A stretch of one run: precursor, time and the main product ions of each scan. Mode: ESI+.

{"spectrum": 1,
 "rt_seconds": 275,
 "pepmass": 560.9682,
 "peaks": [[110.071, 29], [120.078, 11], [129.105, 31], [141.102, 14], [143.116, 11], [146.059, 27], [152.053, 12], [156.076, 12], [159.089, 46], [160.097, 19], [164.117, 19], [166.061, 18], [171.111, 23], [173.091, 11], [183.148, 16], [188.069, 100], [188.104, 10], [201.116, 13], [205.095, 35], [209.137, 14], [220.108, 35], [237.133, 52], [241.136, 10], [251.156, 15], [259.090, 11], [274.158, 12], [340.211, 10], [350.220, 23], [352.221, 10], [441.249, 11], [451.272, 13], [454.259, 11], [467.280, 11], [470.275, 11], [481.233, 13], [485.240, 12]]}

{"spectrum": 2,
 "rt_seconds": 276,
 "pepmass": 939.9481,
 "peaks": [[129.030, 14], [129.102, 100], [183.144, 28], [185.091, 18], [187.068, 18], [197.127, 16], [198.124, 15], [199.105, 27], [216.131, 22], [217.132, 25], [224.105, 17], [226.116, 34], [227.102, 50], [228.167, 14], [230.151, 18], [242.182, 17], [245.077, 15], [256.164, 19], [315.198, 26], [333.154, 15], [347.198, 16], [355.166, 16], [355.198, 24], [372.089, 14], [373.236, 14], [430.201, 16], [483.297, 16], [532.273, 14], [582.359, 14], [593.343, 17], [606.284, 15], [622.018, 21], [670.323, 22], [693.394, 14], [818.405, 18], [936.435, 14]]}

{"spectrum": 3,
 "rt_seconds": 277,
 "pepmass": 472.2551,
 "peaks": [[104.053, 12], [117.058, 12], [133.084, 35], [144.077, 15], [153.083, 14], [156.012, 12], [166.089, 13], [168.103, 12], [169.070, 12], [177.110, 25], [178.114, 14], [188.075, 13], [189.186, 11], [189.971, 13], [217.148, 12], [220.967, 11], [224.851, 11], [253.110, 14], [272.177, 11], [281.094, 11], [282.923, 11], [299.939, 12], [314.903, 11], [318.036, 14], [326.156, 13], [327.104, 13], [364.741, 13], [367.079, 12], [369.124, 11], [386.240, 14], [392.204, 12], [393.209, 12], [464.253, 11], [469.242, 32], [470.751, 13], [472.257, 100]]}

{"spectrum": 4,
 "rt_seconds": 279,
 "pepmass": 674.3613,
 "peaks": [[110.069, 22], [120.077, 18], [127.082, 20], [129.102, 100], [130.102, 21], [136.076, 65], [141.065, 20], [141.099, 24], [155.078, 19], [159.093, 23], [185.092, 22], [186.086, 24], [201.126, 31], [209.108, 17], [212.140, 20], [223.108, 21], [226.121, 17], [233.164, 29], [244.093, 32], [244.130, 20], [245.130, 17], [276.169, 25], [278.842, 17], [280.967, 18], [283.125, 27], [337.142, 19], [339.199, 19], [373.160, 17], [382.218, 18], [383.224, 21], [394.716, 19], [395.170, 20], [405.196, 20], [474.268, 17], [587.349, 17], [609.320, 19]]}

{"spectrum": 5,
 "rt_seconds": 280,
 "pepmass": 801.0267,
 "peaks": [[101.070, 31], [104.052, 100], [110.071, 74], [119.083, 34], [129.102, 85], [136.074, 38], [157.098, 46], [173.095, 38], [173.126, 29], [185.090, 38], [197.131, 32], [199.103, 49], [212.104, 45], [216.098, 38], [226.158, 36], [227.102, 59], [228.131, 30], [230.148, 43], [238.115, 52], [246.146, 29], [256.127, 30], [258.086, 44], [284.120, 40], [292.076, 78], [293.085, 29], [305.098, 81], [339.164, 36], [351.136, 34], [363.112, 35], [408.105, 67], [465.131, 56], [466.133, 44], [467.124, 34], [467.224, 35], [485.230, 42], [536.164, 38]]}

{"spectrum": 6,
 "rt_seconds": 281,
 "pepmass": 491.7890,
 "peaks": [[110.073, 26], [113.071, 24], [120.079, 25], [122.064, 22], [124.083, 22], [129.105, 26], [133.084, 100], [144.076, 42], [156.076, 28], [157.103, 29], [166.089, 41], [177.111, 50], [185.786, 23], [188.103, 33], [211.151, 30], [215.136, 27], [218.093, 23], [221.138, 23], [225.171, 33], [241.930, 23], [247.108, 28], [284.134, 32], [295.193, 27], [299.203, 24], [313.206, 45], [321.116, 26], [331.218, 31], [351.784, 26], [407.210, 23], [421.215, 27], [469.249, 34]]}

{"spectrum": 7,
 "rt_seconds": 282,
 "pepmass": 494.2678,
 "peaks": [[103.052, 11], [112.048, 12], [115.097, 10], [120.079, 34], [129.091, 12], [130.064, 11], [133.085, 18], [137.114, 12], [142.978, 10], [144.077, 10], [163.099, 10], [173.128, 11], [188.103, 11], [192.095, 10], [199.089, 11], [211.154, 15], [215.053, 12], [217.130, 16], [228.181, 12], [232.131, 12], [240.141, 12], [248.774, 11], [257.186, 11], [261.090, 12], [264.807, 13], [272.164, 30], [295.193, 18], [304.119, 10], [310.187, 10], [313.210, 14], [314.154, 11], [355.053, 11], [407.250, 11], [411.166, 17], [494.267, 100]]}

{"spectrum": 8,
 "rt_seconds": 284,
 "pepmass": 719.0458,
 "peaks": [[120.081, 28], [129.102, 100], [130.108, 20], [136.076, 26], [155.079, 47], [168.095, 16], [181.132, 14], [183.146, 18], [187.066, 17], [199.104, 55], [204.098, 16], [212.107, 15], [213.083, 34], [225.155, 16], [226.120, 21], [227.098, 36], [241.079, 16], [242.156, 19], [242.184, 15], [258.105, 26], [311.209, 19], [318.141, 18], [335.164, 18], [339.200, 25], [341.144, 14], [355.162, 23], [397.212, 19], [398.163, 23], [406.652, 16], [474.281, 15], [517.242, 21], [545.242, 15], [577.118, 15], [582.340, 16], [619.291, 16], [632.310, 18]]}

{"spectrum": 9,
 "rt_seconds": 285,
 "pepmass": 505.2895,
 "peaks": [[89.056, 13], [102.066, 17], [110.076, 16], [112.090, 9], [120.085, 9], [124.079, 15], [131.071, 14], [132.080, 12], [133.085, 96], [134.092, 14], [144.075, 47], [146.093, 11], [155.099, 23], [166.088, 37], [175.102, 11], [177.111, 100], [178.115, 11], [181.131, 10], [188.094, 10], [196.080, 10], [242.190, 9], [243.060, 9], [285.181, 15], [295.207, 9], [353.221, 10], [355.229, 11], [362.739, 9], [366.893, 9], [376.197, 10], [467.213, 10], [497.285, 10]]}

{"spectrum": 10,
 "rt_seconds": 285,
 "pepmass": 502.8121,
 "peaks": [[102.067, 43], [110.072, 15], [124.081, 15], [127.086, 15], [129.104, 30], [131.071, 13], [133.086, 100], [143.137, 18], [144.074, 14], [146.093, 44], [155.101, 32], [155.119, 15], [165.863, 18], [166.087, 50], [177.111, 65], [179.136, 16], [195.076, 14], [217.072, 15], [221.136, 27], [237.168, 13], [248.918, 14], [252.089, 15], [254.186, 15], [276.031, 15], [309.155, 13], [312.149, 13], [318.944, 15], [328.191, 15], [331.219, 21], [346.217, 14], [391.229, 13], [411.715, 13], [448.234, 13], [463.247, 20], [479.247, 14]]}

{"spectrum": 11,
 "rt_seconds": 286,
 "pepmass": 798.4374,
 "peaks": [[104.013, 11], [110.071, 14], [120.079, 23], [129.101, 100], [136.078, 11], [141.105, 14], [155.080, 19], [183.150, 16], [187.070, 12], [197.129, 17], [199.107, 45], [211.145, 11], [212.101, 12], [213.086, 14], [224.100, 18], [226.114, 12], [227.101, 44], [228.100, 13], [230.148, 18], [231.045, 16], [240.131, 11], [243.187, 13], [266.147, 13], [309.183, 13], [333.161, 11], [339.202, 20], [355.199, 12], [363.196, 12], [381.171, 14], [397.743, 14], [406.244, 13], [430.193, 17], [498.270, 11], [518.228, 11], [667.311, 14], [677.390, 13]]}

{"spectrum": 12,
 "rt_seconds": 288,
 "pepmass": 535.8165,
 "peaks": [[102.066, 11], [124.080, 8], [133.085, 100], [134.088, 8], [144.075, 56], [155.100, 11], [166.089, 29], [175.096, 7], [177.111, 80], [178.114, 11], [187.105, 7], [188.101, 19], [221.139, 13], [241.142, 6], [243.124, 8], [265.166, 6], [278.102, 6], [306.173, 8], [347.166, 7], [391.187, 6], [419.220, 9], [513.263, 10], [523.272, 6], [525.278, 7]]}

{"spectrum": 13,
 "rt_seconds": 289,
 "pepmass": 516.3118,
 "peaks": [[102.066, 64], [110.071, 8], [113.058, 7], [120.079, 11], [124.082, 17], [129.125, 8], [131.068, 8], [133.085, 100], [135.057, 7], [143.118, 8], [146.090, 14], [155.097, 33], [177.111, 33], [177.143, 7], [183.146, 7], [190.120, 8], [194.108, 7], [199.127, 9], [239.140, 7], [264.105, 7], [293.127, 7], [309.201, 7], [313.198, 7], [323.161, 7], [323.265, 7], [330.171, 8], [343.666, 7], [353.198, 7], [359.841, 7], [374.651, 7], [400.212, 9], [419.910, 7], [462.904, 7], [472.417, 7], [479.342, 7], [482.289, 8]]}

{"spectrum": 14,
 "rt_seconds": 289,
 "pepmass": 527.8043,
 "peaks": [[89.059, 9], [102.065, 22], [120.083, 10], [124.079, 18], [129.102, 8], [133.086, 99], [134.091, 12], [144.074, 24], [146.094, 28], [152.054, 9], [153.061, 8], [155.101, 13], [166.087, 38], [170.059, 11], [175.093, 11], [177.110, 100], [178.114, 10], [221.136, 18], [231.120, 8], [261.126, 9], [287.146, 9], [298.110, 7], [309.187, 10], [331.964, 7], [375.196, 12], [391.193, 10], [393.208, 8], [419.234, 9], [479.249, 9], [507.293, 8], [523.271, 12], [525.284, 8]]}

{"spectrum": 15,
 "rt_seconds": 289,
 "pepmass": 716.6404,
 "peaks": [[103.056, 12], [120.082, 23], [129.102, 86], [136.075, 100], [137.078, 12], [147.076, 12], [155.081, 34], [169.132, 18], [172.109, 11], [186.126, 11], [197.129, 20], [199.105, 17], [201.122, 11], [213.123, 12], [226.118, 16], [227.100, 31], [229.118, 11], [230.152, 15], [233.164, 18], [239.113, 10], [242.112, 11], [242.185, 10], [265.114, 21], [290.151, 17], [304.167, 12], [318.142, 12], [322.137, 14], [338.183, 11], [339.198, 19], [419.195, 10], [437.203, 19], [450.226, 10], [467.754, 11], [536.312, 13], [565.290, 15], [566.295, 12]]}

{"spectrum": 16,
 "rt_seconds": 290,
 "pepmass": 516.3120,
 "peaks": [[102.068, 37], [110.072, 16], [111.075, 20], [129.104, 27], [132.103, 28], [133.087, 100], [136.073, 16], [146.093, 28], [163.036, 16], [177.115, 28], [181.078, 16], [194.059, 16], [210.166, 20], [211.167, 20], [212.898, 18], [214.167, 19], [215.102, 22], [221.141, 19], [253.837, 16], [254.160, 21], [261.158, 20], [263.098, 16], [279.078, 18], [316.178, 21], [320.665, 16], [341.233, 32], [354.211, 18], [361.181, 17], [366.219, 17], [371.200, 18], [383.872, 17], [409.198, 19], [431.063, 16], [447.237, 18], [482.066, 20], [489.256, 19]]}

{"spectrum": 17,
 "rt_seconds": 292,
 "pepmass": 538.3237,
 "peaks": [[102.067, 56], [112.077, 7], [117.090, 7], [118.092, 7], [120.078, 7], [124.079, 37], [129.103, 14], [131.040, 6], [131.067, 9], [133.085, 100], [134.091, 9], [137.093, 7], [146.093, 10], [147.107, 6], [154.103, 6], [155.096, 21], [156.101, 8], [168.107, 12], [177.109, 83], [177.141, 7], [178.113, 10], [188.099, 6], [202.089, 6], [212.137, 6], [221.136, 11], [233.120, 7], [239.149, 8], [294.142, 6], [327.126, 8], [337.186, 8], [343.158, 6], [355.147, 7], [361.000, 6], [409.716, 6], [431.261, 6], [535.286, 6]]}

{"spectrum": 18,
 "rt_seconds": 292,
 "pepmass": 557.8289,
 "peaks": [[102.066, 13], [124.081, 9], [129.102, 11], [133.085, 100], [134.089, 8], [144.076, 46], [146.095, 14], [155.099, 15], [166.089, 38], [177.111, 75], [178.114, 9], [188.102, 22], [199.124, 8], [210.115, 18], [221.139, 34], [223.153, 8], [262.126, 9], [265.164, 9], [287.142, 9], [288.142, 7], [331.171, 9], [347.169, 8], [375.193, 7], [435.219, 12], [523.269, 8]]}

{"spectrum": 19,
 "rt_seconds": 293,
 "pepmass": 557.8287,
 "peaks": [[102.066, 15], [120.083, 12], [124.080, 14], [133.085, 100], [134.088, 23], [135.089, 10], [136.074, 13], [144.077, 79], [155.082, 14], [155.097, 14], [166.088, 32], [177.111, 92], [178.114, 14], [188.103, 48], [221.136, 30], [233.071, 13], [240.112, 16], [243.116, 13], [272.161, 11], [309.190, 13], [347.155, 11], [391.194, 12], [419.223, 11], [435.214, 30], [437.236, 12], [507.274, 17], [523.241, 12]]}

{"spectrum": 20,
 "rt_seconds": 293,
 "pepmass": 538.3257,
 "peaks": [[93.041, 9], [102.067, 50], [110.071, 10], [111.071, 11], [120.081, 15], [121.064, 15], [124.081, 27], [129.097, 11], [131.067, 17], [133.086, 100], [134.092, 11], [135.096, 10], [136.074, 14], [146.091, 15], [155.098, 46], [168.108, 13], [177.111, 50], [185.134, 10], [191.129, 10], [198.120, 9], [199.142, 10], [225.096, 10], [226.150, 10], [239.149, 20], [248.915, 9], [274.132, 11], [278.149, 10], [285.167, 13], [319.189, 9], [337.204, 10], [357.120, 11], [438.191, 10], [452.198, 11], [454.747, 11], [464.163, 10], [479.303, 9]]}

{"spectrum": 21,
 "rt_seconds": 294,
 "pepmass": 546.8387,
 "peaks": [[104.051, 12], [105.066, 12], [111.074, 13], [124.078, 20], [125.089, 13], [127.094, 12], [133.085, 100], [136.078, 12], [144.076, 24], [145.082, 13], [146.091, 25], [155.098, 18], [157.102, 11], [166.092, 23], [167.089, 11], [171.121, 12], [173.134, 15], [174.130, 14], [175.107, 12], [177.109, 32], [188.105, 12], [219.118, 14], [221.137, 13], [229.152, 12], [249.125, 12], [266.164, 18], [295.132, 12], [353.224, 19], [382.219, 12], [386.240, 14], [407.759, 13], [418.171, 12], [478.364, 13], [479.236, 14], [493.999, 12], [518.314, 13]]}

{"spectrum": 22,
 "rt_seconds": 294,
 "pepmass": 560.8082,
 "peaks": [[110.071, 11], [117.058, 8], [129.104, 19], [130.060, 7], [133.085, 23], [134.091, 9], [136.073, 10], [141.102, 9], [144.079, 10], [159.077, 9], [177.111, 22], [183.111, 8], [185.082, 7], [186.125, 10], [199.180, 14], [209.139, 9], [214.019, 8], [226.119, 11], [237.131, 8], [239.014, 8], [260.195, 8], [278.092, 8], [285.090, 8], [291.174, 8], [331.143, 8], [348.158, 9], [362.179, 8], [435.233, 7], [437.172, 8], [465.251, 11], [481.272, 8], [481.407, 8], [537.814, 8], [559.007, 8], [559.292, 8], [560.808, 100]]}

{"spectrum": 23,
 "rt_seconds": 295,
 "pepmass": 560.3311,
 "peaks": [[102.067, 50], [111.072, 11], [113.061, 11], [124.078, 23], [124.099, 11], [133.085, 100], [136.071, 14], [141.102, 21], [144.076, 17], [145.084, 16], [154.056, 12], [155.099, 33], [164.098, 11], [177.111, 43], [178.118, 15], [185.104, 10], [187.141, 17], [195.121, 12], [201.126, 17], [221.134, 22], [227.172, 15], [232.128, 11], [261.087, 14], [267.147, 11], [269.123, 11], [283.187, 18], [324.191, 14], [331.181, 11], [335.695, 10], [347.157, 10], [349.677, 11], [416.250, 11], [437.284, 11], [536.786, 11], [543.309, 11], [557.809, 19]]}

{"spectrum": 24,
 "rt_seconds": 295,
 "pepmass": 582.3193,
 "peaks": [[129.101, 3], [133.085, 9], [134.088, 2], [144.076, 6], [166.088, 8], [177.110, 5], [178.116, 2], [188.102, 2], [191.085, 2], [221.136, 4], [222.143, 2], [226.116, 2], [226.150, 2], [238.119, 2], [254.142, 2], [265.164, 3], [284.175, 2], [301.117, 2], [309.187, 1], [331.173, 3], [376.200, 1], [435.231, 2], [479.247, 2], [558.014, 2], [568.297, 1], [579.311, 3], [579.815, 4], [580.321, 2], [582.320, 100]]}

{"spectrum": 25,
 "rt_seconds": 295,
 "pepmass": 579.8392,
 "peaks": [[102.068, 7], [117.088, 7], [124.079, 8], [133.085, 100], [134.091, 6], [144.076, 75], [155.098, 8], [166.089, 45], [175.098, 12], [177.111, 72], [178.113, 10], [188.101, 30], [199.091, 7], [210.117, 7], [221.137, 24], [232.130, 5], [265.163, 10], [309.186, 7], [349.177, 7], [375.193, 5], [419.220, 10], [479.240, 8], [481.275, 5], [551.310, 7], [569.314, 8]]}

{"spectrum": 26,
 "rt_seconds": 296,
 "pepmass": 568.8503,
 "peaks": [[102.066, 12], [111.074, 7], [113.060, 3], [117.089, 6], [124.080, 16], [131.071, 5], [133.086, 100], [135.101, 3], [144.076, 20], [146.094, 7], [155.097, 13], [159.096, 3], [166.090, 9], [168.104, 3], [175.095, 9], [177.111, 47], [188.102, 6], [199.092, 3], [199.128, 3], [210.119, 3], [221.137, 18], [283.173, 6], [309.190, 4], [331.167, 5], [463.253, 4], [479.246, 5], [481.255, 3], [523.269, 4], [567.301, 6]]}

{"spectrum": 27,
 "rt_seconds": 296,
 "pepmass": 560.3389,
 "peaks": [[76.956, 3], [102.068, 21], [113.061, 5], [117.091, 3], [120.081, 5], [124.081, 29], [125.084, 3], [126.104, 3], [129.102, 7], [131.069, 7], [133.085, 100], [134.086, 8], [141.069, 5], [142.029, 3], [146.095, 20], [155.097, 16], [159.100, 5], [160.106, 4], [161.115, 5], [168.106, 3], [175.098, 7], [177.110, 45], [186.117, 3], [195.113, 3], [199.127, 3], [199.178, 5], [201.125, 3], [213.092, 3], [221.140, 11], [222.135, 3], [268.136, 3], [337.208, 4], [367.182, 3], [368.021, 3], [368.677, 3], [372.235, 3]]}

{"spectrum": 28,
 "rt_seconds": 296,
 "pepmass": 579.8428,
 "peaks": [[89.058, 11], [124.081, 17], [131.067, 10], [133.086, 100], [134.089, 11], [144.076, 100], [155.100, 12], [166.090, 33], [175.095, 11], [177.111, 94], [178.117, 13], [188.101, 34], [210.112, 12], [221.136, 43], [232.125, 21], [233.072, 17], [234.101, 10], [243.116, 11], [265.164, 10], [277.090, 11], [331.168, 12], [347.162, 15], [375.201, 14], [435.213, 12], [507.274, 16]]}

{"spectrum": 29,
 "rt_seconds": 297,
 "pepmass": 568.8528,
 "peaks": [[102.067, 15], [110.075, 9], [117.091, 10], [122.067, 6], [124.078, 32], [129.102, 11], [131.073, 11], [133.085, 100], [134.088, 12], [144.076, 24], [146.094, 15], [155.098, 8], [159.094, 7], [166.091, 15], [175.092, 7], [177.111, 62], [178.113, 7], [188.101, 11], [195.110, 6], [199.090, 12], [213.088, 6], [221.136, 31], [243.153, 8], [265.163, 8], [283.173, 11], [287.146, 12], [290.143, 6], [309.176, 7], [331.171, 11], [347.165, 8], [378.133, 6], [391.196, 10], [419.226, 13], [479.242, 6], [507.273, 8], [567.300, 9]]}

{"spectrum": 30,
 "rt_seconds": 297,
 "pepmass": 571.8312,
 "peaks": [[102.067, 13], [115.060, 8], [120.079, 11], [124.079, 13], [129.097, 11], [131.071, 11], [133.086, 100], [134.092, 17], [141.104, 10], [144.075, 33], [155.097, 8], [159.077, 10], [166.090, 42], [175.092, 10], [177.112, 55], [178.114, 19], [183.108, 11], [199.098, 10], [221.139, 17], [227.100, 12], [231.100, 10], [243.116, 8], [355.231, 9], [372.699, 8], [393.214, 12], [419.222, 9], [435.210, 9], [480.261, 10], [481.260, 8], [567.287, 9]]}

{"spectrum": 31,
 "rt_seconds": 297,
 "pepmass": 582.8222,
 "peaks": [[47.048, 4], [99.087, 4], [120.081, 7], [129.102, 12], [133.086, 23], [139.090, 4], [140.084, 4], [142.000, 4], [144.076, 10], [146.130, 4], [147.078, 6], [175.103, 4], [177.110, 26], [178.118, 6], [188.101, 7], [210.114, 4], [215.105, 4], [221.140, 5], [225.126, 5], [235.109, 9], [243.137, 5], [259.090, 4], [284.129, 6], [338.168, 4], [373.213, 4], [391.196, 6], [463.242, 4], [538.307, 4], [558.016, 6], [578.499, 4], [580.332, 6], [582.822, 100]]}

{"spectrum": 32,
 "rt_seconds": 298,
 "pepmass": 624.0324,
 "peaks": [[331.953, 2], [393.969, 4], [413.976, 2], [415.972, 2], [455.985, 3], [475.992, 4], [477.988, 6], [540.005, 13], [558.013, 5], [622.029, 100], [624.032, 2]]}

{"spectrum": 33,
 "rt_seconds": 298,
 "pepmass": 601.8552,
 "peaks": [[102.068, 11], [124.082, 8], [129.102, 7], [133.086, 100], [134.088, 7], [144.076, 66], [155.098, 11], [166.090, 38], [175.096, 8], [177.112, 70], [188.103, 17], [189.104, 6], [199.121, 8], [210.114, 15], [211.114, 6], [213.087, 6], [221.137, 37], [232.126, 8], [243.121, 9], [265.161, 10], [375.195, 11], [376.204, 6], [479.242, 6], [551.294, 6]]}

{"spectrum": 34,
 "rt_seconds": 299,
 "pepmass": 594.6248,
 "peaks": [[102.066, 9], [120.080, 14], [124.079, 11], [131.071, 14], [133.085, 100], [134.090, 8], [144.076, 73], [145.077, 6], [155.095, 6], [159.093, 6], [166.089, 45], [177.111, 84], [178.114, 13], [188.101, 22], [199.094, 7], [210.116, 14], [221.135, 29], [283.170, 7], [287.144, 8], [309.190, 7], [331.170, 14], [349.178, 6], [375.198, 6], [391.194, 7], [393.206, 8], [435.216, 7], [463.241, 6], [479.242, 9], [507.271, 6], [523.273, 7], [567.293, 12]]}

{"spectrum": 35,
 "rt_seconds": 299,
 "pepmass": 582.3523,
 "peaks": [[89.060, 5], [102.067, 53], [103.068, 3], [104.050, 3], [111.072, 6], [113.059, 5], [117.092, 7], [120.079, 6], [124.080, 32], [125.085, 3], [131.069, 12], [133.085, 100], [134.089, 6], [142.090, 5], [146.093, 27], [153.103, 3], [155.097, 33], [166.085, 4], [166.103, 3], [168.103, 7], [177.111, 52], [178.114, 8], [183.111, 5], [183.150, 4], [190.116, 5], [195.118, 5], [199.101, 6], [199.125, 5], [215.134, 4], [219.124, 4], [221.138, 9], [239.152, 6], [245.138, 4], [445.926, 3], [455.980, 3], [558.027, 6]]}

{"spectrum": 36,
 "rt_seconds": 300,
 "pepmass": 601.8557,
 "peaks": [[102.065, 7], [120.079, 8], [124.079, 10], [131.070, 7], [133.085, 100], [134.089, 9], [144.076, 47], [155.098, 11], [166.089, 33], [175.098, 8], [177.111, 63], [178.116, 8], [188.102, 26], [199.123, 10], [210.112, 14], [217.104, 6], [221.138, 27], [251.077, 7], [435.222, 6], [481.266, 8], [525.286, 7], [595.331, 6]]}

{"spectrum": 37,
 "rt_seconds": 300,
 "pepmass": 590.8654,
 "peaks": [[89.059, 5], [102.066, 13], [111.073, 7], [113.059, 5], [117.091, 5], [124.079, 16], [129.102, 5], [131.068, 5], [133.085, 100], [144.075, 28], [146.091, 12], [155.098, 12], [159.105, 6], [166.089, 25], [175.096, 10], [177.111, 65], [178.111, 7], [188.102, 8], [199.122, 4], [201.112, 5], [209.138, 4], [221.137, 18], [239.112, 5], [243.115, 7], [261.121, 6], [265.163, 6], [287.141, 4], [303.141, 5], [331.170, 4], [351.169, 4], [391.191, 4], [435.213, 4], [551.297, 4], [569.306, 7]]}

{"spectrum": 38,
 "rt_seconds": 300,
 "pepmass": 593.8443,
 "peaks": [[102.067, 20], [110.073, 11], [117.090, 14], [120.079, 9], [124.082, 11], [129.104, 8], [133.086, 92], [134.089, 14], [144.076, 26], [146.091, 10], [155.095, 17], [166.090, 29], [177.111, 100], [178.121, 10], [188.102, 12], [212.101, 9], [221.137, 26], [223.147, 8], [265.169, 12], [266.176, 8], [287.146, 9], [305.161, 11], [318.146, 8], [331.171, 11], [435.222, 8], [437.224, 8], [463.249, 8], [523.279, 8]]}

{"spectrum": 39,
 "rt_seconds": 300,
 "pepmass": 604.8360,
 "peaks": [[129.101, 6], [133.086, 21], [144.075, 11], [147.115, 2], [166.088, 6], [171.118, 4], [177.112, 16], [178.116, 8], [181.059, 3], [186.119, 3], [221.138, 5], [226.152, 2], [233.069, 3], [244.168, 3], [265.162, 3], [287.140, 3], [315.140, 2], [337.198, 2], [371.238, 2], [523.273, 4], [579.286, 2], [601.327, 4], [601.825, 5], [602.322, 5], [602.833, 4], [604.835, 100]]}

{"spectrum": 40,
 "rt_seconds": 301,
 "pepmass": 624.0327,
 "peaks": [[177.112, 2], [393.969, 3], [413.975, 2], [415.970, 2], [455.985, 2], [475.992, 3], [477.987, 5], [540.004, 11], [558.015, 4], [622.029, 100], [624.032, 2]]}

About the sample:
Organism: Homo sapiens
Mass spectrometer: maXis
Preparation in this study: 2013 protocol into aqueous and organic fractions; UPLC-QTOF MS on a maXis instrument.
Run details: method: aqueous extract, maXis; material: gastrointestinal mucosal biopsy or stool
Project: Human dataset
Tags: Human, Gastrointestinal tract
